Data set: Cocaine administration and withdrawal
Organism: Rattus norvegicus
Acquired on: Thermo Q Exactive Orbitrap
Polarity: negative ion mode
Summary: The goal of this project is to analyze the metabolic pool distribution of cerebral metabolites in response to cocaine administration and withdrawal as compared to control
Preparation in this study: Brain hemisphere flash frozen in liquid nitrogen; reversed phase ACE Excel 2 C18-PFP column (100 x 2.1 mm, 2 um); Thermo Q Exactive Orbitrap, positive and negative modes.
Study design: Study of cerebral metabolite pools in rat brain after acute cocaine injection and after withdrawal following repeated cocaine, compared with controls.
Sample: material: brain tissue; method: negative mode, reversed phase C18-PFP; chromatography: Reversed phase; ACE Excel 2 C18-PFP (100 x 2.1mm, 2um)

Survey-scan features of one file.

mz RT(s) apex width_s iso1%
918.5 375 1.2e4 5 -
929.6 375 1.1e4 2 -
950.1 375 1.1e4 3 -
792.3 375 1.0e4 9 -
982.1 375 1.0e4 5 -
790.1 375 9.3e3 2 66
340.5 375 9.0e3 3 -
948.7 375 8.9e3 6 -
371.9 375 8.5e3 4 -
910.7 375 8.3e3 10 -
318.8 375 8.2e3 7 -
348.5 375 7.9e3 3 -
857.4 375 7.8e3 4 -
667.6 375 7.0e3 4 -
870.1 375 6.8e3 4 85
699.8 375 6.5e3 3 -
372.5 375 1.2e4 3 -
264.7 375 1.1e4 4 -
969.1 375 9.8e3 4 -
990.4 375 9.7e3 2 48
932.2 375 8.9e3 4 73
974.9 375 8.5e3 2 73
962.3 375 7.8e3 3 -
857.8 375 7.4e3 4 -
658.8 375 7.3e3 2 -
879.8 375 6.3e3 2 -
596.9 375 6.1e3 2 -
334.7 376 2.6e4 6 -
272.8 376 2.1e4 6 -
947.7 376 7.1e3 1 -
853.6 376 6.5e3 2 -
440.6 376 3.2e4 5 -
356.7 376 3.1e4 6 13
250.8 376 2.4e4 7 -
484.6 376 2.4e4 6 12
506.9 376 1.7e4 4 -
115.0 376 1.7e4 19 -
824.7 376 1.4e4 3 66
454.5 376 1.2e4 5 -
167.0 376 1.1e4 9 -
707.8 376 7.7e3 2 -
348.8 376 6.7e3 3 -
802.6 376 6.3e3 3 -
568.6 376 6.2e3 4 -
468.9 376 6.2e3 5 -
498.7 376 6.2e3 4 -
484.7 377 1.9e4 6 15
228.8 377 1.5e4 7 -
612.9 377 1.5e4 3 29
590.6 377 1.2e4 5 28
347.9 377 1.2e4 4 -
189.0 377 1.1e4 6 -
286.7 377 1.1e4 4 -
436.9 377 8.3e3 5 -
389.8 377 7.6e3 4 -
542.9 377 6.1e3 2 -
144.9 377 1.4e4 9 -
334.2 378 9.2e3 6 -
925.7 378 6.6e3 3 -
101.0 379 1.3e4 22 -
